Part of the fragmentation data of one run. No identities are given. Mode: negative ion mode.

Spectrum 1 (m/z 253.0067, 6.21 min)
m/e,norm. int.
78.9585,100
152.9983,6
168.0426,16
171.0027,6

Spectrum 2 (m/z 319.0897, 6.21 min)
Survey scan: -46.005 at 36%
m/e,norm. int.
59.0155,16
61.9881,37
78.9585,34
125.0021,8
152.9965,18
168.0444,91
171.0027,17
172.0130,5
242.0770,100

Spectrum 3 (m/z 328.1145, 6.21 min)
m/e,norm. int.
58.0276,11
74.0226,11
78.9585,16
118.0479,16
145.0993,100
152.9965,16
171.0762,36
187.1027,53
201.0894,16
242.0770,32

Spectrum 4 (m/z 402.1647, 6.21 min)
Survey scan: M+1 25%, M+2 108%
m/e,norm. int.
56.9982,13
100.9857,13
118.0479,17
127.0528,28
145.0130,13
145.0620,100
145.1043,13
171.0780,13
187.1065,17
242.0770,13

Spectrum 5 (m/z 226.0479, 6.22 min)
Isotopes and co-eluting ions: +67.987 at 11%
m/e,norm. int.
78.9610,100
96.9711,11
152.0126,5
152.9965,11
171.0045,5

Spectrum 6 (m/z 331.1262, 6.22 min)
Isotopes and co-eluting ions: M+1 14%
m/e,norm. int.
72.9949,12
74.0262,100
78.9585,61
96.9669,5
152.9965,12
168.0426,34
171.0045,34
182.0611,9
242.0792,40

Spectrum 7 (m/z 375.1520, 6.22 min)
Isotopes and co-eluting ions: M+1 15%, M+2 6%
m/e,norm. int.
74.0262,31
104.0344,13
118.0494,100
242.0770,10

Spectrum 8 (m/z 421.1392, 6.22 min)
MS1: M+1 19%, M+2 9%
m/e,norm. int.
62.9911,19
100.0433,11
152.9930,25
164.0376,100
242.0792,15

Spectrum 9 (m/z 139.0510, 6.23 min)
m/e,norm. int.
52.0220,50
59.0122,100
59.0165,50
111.0555,50

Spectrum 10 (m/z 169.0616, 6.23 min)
m/e,norm. int.
40.0208,50
42.0003,100
68.0526,50

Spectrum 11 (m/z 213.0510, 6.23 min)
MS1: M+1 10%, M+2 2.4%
m/e,norm. int.
41.9985,27
56.0538,16
67.0295,5
74.0225,11
78.9622,100
96.9641,5
110.0509,5
138.9837,11
145.0958,11
152.9965,11

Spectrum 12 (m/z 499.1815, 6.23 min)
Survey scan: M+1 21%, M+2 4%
m/e,norm. int.
116.0700,13
152.9965,5
168.0426,17
242.0747,100

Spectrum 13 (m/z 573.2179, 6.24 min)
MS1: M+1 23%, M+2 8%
m/e,norm. int.
59.0176,7
242.0791,100
316.1127,19

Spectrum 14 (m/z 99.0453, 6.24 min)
m/e,norm. int.
59.0111,100

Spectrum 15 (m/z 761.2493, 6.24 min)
m/e,norm. int.
110.0362,13
134.0439,27
183.0406,20
247.0319,100
304.0240,13
346.0547,13
436.0704,13
460.0771,27
504.1256,20
571.1307,85

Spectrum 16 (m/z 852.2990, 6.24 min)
m/e,norm. int.
169.0605,50
171.0063,25
185.0192,25
247.0319,75
346.0416,25
379.0262,25
450.0806,100
571.1340,75
595.0124,50
707.1780,75

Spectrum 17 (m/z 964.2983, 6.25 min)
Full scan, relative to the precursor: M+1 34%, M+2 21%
m/e,norm. int.
185.0135,11
242.0769,11
364.9910,6
379.0016,11
379.0235,17
391.0084,6
450.0717,28
707.1855,100
708.1873,11
893.1954,11

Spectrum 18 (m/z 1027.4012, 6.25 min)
m/e,norm. int.
185.0249,18
428.0909,18
428.1112,51
442.1122,100
450.0866,18
685.2080,27
699.2488,18
707.1594,18
770.2933,44
942.2882,27

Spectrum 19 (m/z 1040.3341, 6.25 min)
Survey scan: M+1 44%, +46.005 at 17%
m/e,norm. int.
185.0230,4
428.1025,4
442.1240,17
443.1262,4
526.1166,29
527.1323,4
707.1668,4
783.2205,100
783.2637,16
784.2157,12

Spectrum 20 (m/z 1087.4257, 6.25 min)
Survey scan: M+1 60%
m/e,norm. int.
316.1127,86
428.0996,27
428.1200,36
442.1211,36
499.1815,18
526.1359,18
783.2008,36
783.2244,27
830.3061,100
956.3151,45

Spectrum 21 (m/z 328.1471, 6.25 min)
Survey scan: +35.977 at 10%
m/e,norm. int.
59.0133,5
74.0213,9
78.9584,9
104.0358,9
118.0493,14
143.1189,14
145.0975,100
171.0724,14
187.1103,37
201.0874,14

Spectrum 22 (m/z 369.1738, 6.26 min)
m/e,norm. int.
78.9609,24
87.0125,24
113.0680,16
114.0623,40
152.9965,24
168.0371,65
168.0516,32
242.0791,100
281.1519,24
325.1425,24

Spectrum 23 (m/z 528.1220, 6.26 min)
m/e,norm. int.
78.9572,32
96.9655,22
145.0992,32
187.1045,100
261.0300,43
270.0188,22
271.0172,32
346.0415,32
346.0677,32
528.1231,54

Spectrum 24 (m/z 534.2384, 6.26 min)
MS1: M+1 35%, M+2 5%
m/e,norm. int.
128.0382,29
269.1606,14
277.0859,14
284.1331,22
297.1033,14
314.1347,29
331.1546,14
384.1810,36
414.1982,100
415.2054,14

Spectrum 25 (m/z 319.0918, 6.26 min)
m/e,norm. int.
60.9909,8
61.9902,67
78.9597,100
96.9710,11
152.9930,20
165.0415,8
168.0444,47
170.0430,8
171.0081,15
172.0055,8

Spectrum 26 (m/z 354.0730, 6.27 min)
m/e,norm. int.
61.9869,50
61.9914,25
78.9622,100
80.9599,25
96.9696,100
155.0490,25
168.0352,50
171.0081,50
172.0018,25
242.0812,50

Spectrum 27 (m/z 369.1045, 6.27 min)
m/e,norm. int.
78.9609,21
104.0315,11
113.0680,37
114.0608,26
152.9982,16
153.0660,11
168.0444,26
210.0947,11
242.0812,100
281.1613,16

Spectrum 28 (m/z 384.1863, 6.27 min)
m/e,norm. int.
74.0225,57
78.9647,21
100.0390,21
101.0252,21
113.0740,28
134.0439,100
135.0479,44
172.1050,35
184.1048,73
384.1866,56

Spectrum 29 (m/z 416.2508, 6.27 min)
m/e,norm. int.
59.0100,25
74.0225,25
88.0471,25
98.0213,25
128.0318,25
134.0488,50
184.1124,75
384.1810,100
386.1693,50
386.2356,50

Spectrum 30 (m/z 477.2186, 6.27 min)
m/e,norm. int.
59.0133,33
100.0362,33
101.0210,33
116.0685,33
119.0392,67
185.0268,67
212.1404,100
225.0295,67
256.1404,100
269.0200,67

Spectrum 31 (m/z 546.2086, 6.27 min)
m/e,norm. int.
128.0366,100
160.0578,15
197.0234,15
212.1322,15
239.0628,15
241.1181,15
253.0799,15
256.1201,15
269.0154,15
289.1120,74

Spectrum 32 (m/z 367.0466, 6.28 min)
m/e,norm. int.
164.0393,33
180.0605,33
187.1121,100

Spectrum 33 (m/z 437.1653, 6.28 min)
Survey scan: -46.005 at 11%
m/e,norm. int.
74.0201,14
119.0499,14
154.0584,14
163.0474,41
164.0393,14
168.0406,14
180.0662,100
242.0811,41
269.0198,27
311.0937,27

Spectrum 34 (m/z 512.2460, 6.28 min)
m/e,norm. int.
170.0484,100
171.0081,100
176.0407,100
180.0567,100
397.2119,100

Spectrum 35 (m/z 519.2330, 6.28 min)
m/e,norm. int.
114.0593,100
119.0315,19
142.0517,19
155.0804,19
180.0643,19
183.0804,39
185.0248,19
242.0658,19
298.1359,96
519.2354,39

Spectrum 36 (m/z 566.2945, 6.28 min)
m/e,norm. int.
87.0099,3
128.0350,6
145.0619,12
226.1184,3
241.1267,6
291.0911,9
309.0968,9
309.1240,6
420.2194,6
566.2883,100

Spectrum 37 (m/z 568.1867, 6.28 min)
m/e,norm. int.
128.0350,16
145.0602,5
239.0497,5
242.0702,16
261.0367,5
271.0911,5
280.0596,5
311.0788,100
566.2783,21
566.3351,11

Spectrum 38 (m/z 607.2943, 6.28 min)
m/e,norm. int.
148.0369,7
241.1616,10
242.0899,7
269.0268,7
311.0813,7
351.0176,13
389.2098,7
566.2883,10
577.2719,100
578.2952,10

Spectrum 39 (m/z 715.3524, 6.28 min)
m/e,norm. int.
119.0361,4
153.1077,4
406.2409,4
450.2444,4
450.2622,4
577.2888,6
607.2662,10
607.2939,10
671.3203,6
715.3508,100

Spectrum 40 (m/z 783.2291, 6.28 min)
m/e,norm. int.
225.0315,6
269.0198,89
526.1131,100
527.1127,6
527.1385,6
715.3207,9
715.3508,22
716.3282,6
783.2279,11

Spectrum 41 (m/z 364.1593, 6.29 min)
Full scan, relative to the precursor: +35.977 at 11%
m/e,norm. int.
78.9596,26
93.0432,17
98.0644,9
104.0386,9
137.0358,26
145.0957,9
154.0637,100
163.9745,9
176.0370,9
187.1025,9

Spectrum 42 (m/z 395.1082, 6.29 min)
m/e,norm. int.
59.0111,50
116.0684,50
143.0415,50
174.0756,50
185.0841,100
185.0956,50
219.0746,50
301.0349,100

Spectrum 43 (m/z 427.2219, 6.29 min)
m/e,norm. int.
59.0143,50
78.9584,100
114.0533,25
136.0408,50
171.0026,100
180.0963,25
182.0818,25
219.0871,25
242.0702,25
253.1290,25

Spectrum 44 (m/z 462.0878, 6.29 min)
m/e,norm. int.
89.0241,100
152.9894,50
168.0443,50
170.9934,50
197.0272,100
204.0712,50
221.0841,50
242.0746,100
269.0175,100
301.0837,100

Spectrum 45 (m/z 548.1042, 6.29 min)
m/e,norm. int.
74.0189,33
78.9584,33
85.0251,33
104.0314,33
110.0346,33
111.0185,100
113.0217,100
131.0367,67
283.0303,100
548.0963,67

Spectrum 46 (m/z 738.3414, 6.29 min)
m/e,norm. int.
220.0762,8
269.0198,17
311.0837,8
517.2361,42
518.2369,17
562.0297,17
563.0129,8
603.1010,17
695.0190,8
738.3333,100

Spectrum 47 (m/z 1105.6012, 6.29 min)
m/e,norm. int.
738.3333,6
1045.9668,3
1075.5895,9
1075.6125,6
1105.5978,100

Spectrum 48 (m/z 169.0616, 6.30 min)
m/e,norm. int.
41.9985,100
59.0165,100

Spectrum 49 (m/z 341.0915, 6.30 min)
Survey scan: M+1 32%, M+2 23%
m/e,norm. int.
59.0111,6
67.0295,6
93.0459,6
95.0162,6
99.0493,6
110.0701,6
128.0334,6
136.0508,6
137.0343,9
154.0620,100

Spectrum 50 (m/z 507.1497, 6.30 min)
m/e,norm. int.
61.9880,47
74.0226,16
88.0392,16
114.0548,31
242.0791,100
256.1180,63
269.1929,31
286.1309,47
331.0934,47
422.1720,31

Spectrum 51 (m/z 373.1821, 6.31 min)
m/e,norm. int.
145.0992,5
173.1019,5
187.0373,11
205.0580,15
367.1068,100
368.1036,5

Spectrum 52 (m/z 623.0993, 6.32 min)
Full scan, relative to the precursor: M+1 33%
m/e,norm. int.
134.0505,100
148.0405,4
269.0269,35
331.0780,9
353.0743,13
383.1105,9
533.1338,9
545.1171,9
571.1005,9
589.1079,18

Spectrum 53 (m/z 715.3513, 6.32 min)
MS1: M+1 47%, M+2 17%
m/e,norm. int.
269.0108,8
331.0729,3
406.2440,6
450.2536,3
450.2774,3
494.2430,3
545.1269,6
623.0852,11
671.3171,11
715.3550,100

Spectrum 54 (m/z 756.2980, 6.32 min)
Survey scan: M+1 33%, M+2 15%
m/e,norm. int.
174.0220,2
220.0826,1
314.1024,3
314.1099,3
535.2122,19
536.2074,2
712.4078,3
715.3174,3
715.3437,5
756.2949,100

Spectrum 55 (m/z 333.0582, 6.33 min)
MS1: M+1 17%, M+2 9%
m/e,norm. int.
64.9544,5
78.9585,84
119.0484,8
127.0528,13
128.0335,28
153.0000,21
154.0585,13
163.0403,13
171.0064,100
180.0644,41

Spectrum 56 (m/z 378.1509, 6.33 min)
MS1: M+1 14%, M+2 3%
m/e,norm. int.
59.0144,16
72.0437,8
89.0229,7
100.0419,31
101.0252,8
113.0696,32
119.0331,5
157.0623,100
187.0431,6
367.1014,64

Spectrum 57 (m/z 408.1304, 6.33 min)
m/e,norm. int.
83.0121,8
100.0419,12
113.0681,17
157.0623,100
187.0392,12
205.0500,17
247.0739,17
307.0821,62
367.1014,23
408.1267,12

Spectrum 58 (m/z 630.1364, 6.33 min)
m/e,norm. int.
100.0433,18
113.0696,14
143.0467,18
157.0641,100
342.1476,32
376.1267,77
378.1432,37
410.1248,18
454.1171,23
552.1603,38

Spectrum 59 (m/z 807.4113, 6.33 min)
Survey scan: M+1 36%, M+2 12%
m/e,norm. int.
174.0238,2
314.1099,1
535.1993,5
535.2415,2
552.1669,2
753.8972,2
756.2988,22
757.2961,3
757.3271,4
807.4120,100

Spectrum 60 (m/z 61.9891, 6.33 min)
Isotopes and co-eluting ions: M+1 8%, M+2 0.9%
m/e,norm. int.
45.9968,100
61.9892,77

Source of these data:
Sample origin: Homo sapiens
Acquired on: ABI Sciex 6600 TripleTOF
Sample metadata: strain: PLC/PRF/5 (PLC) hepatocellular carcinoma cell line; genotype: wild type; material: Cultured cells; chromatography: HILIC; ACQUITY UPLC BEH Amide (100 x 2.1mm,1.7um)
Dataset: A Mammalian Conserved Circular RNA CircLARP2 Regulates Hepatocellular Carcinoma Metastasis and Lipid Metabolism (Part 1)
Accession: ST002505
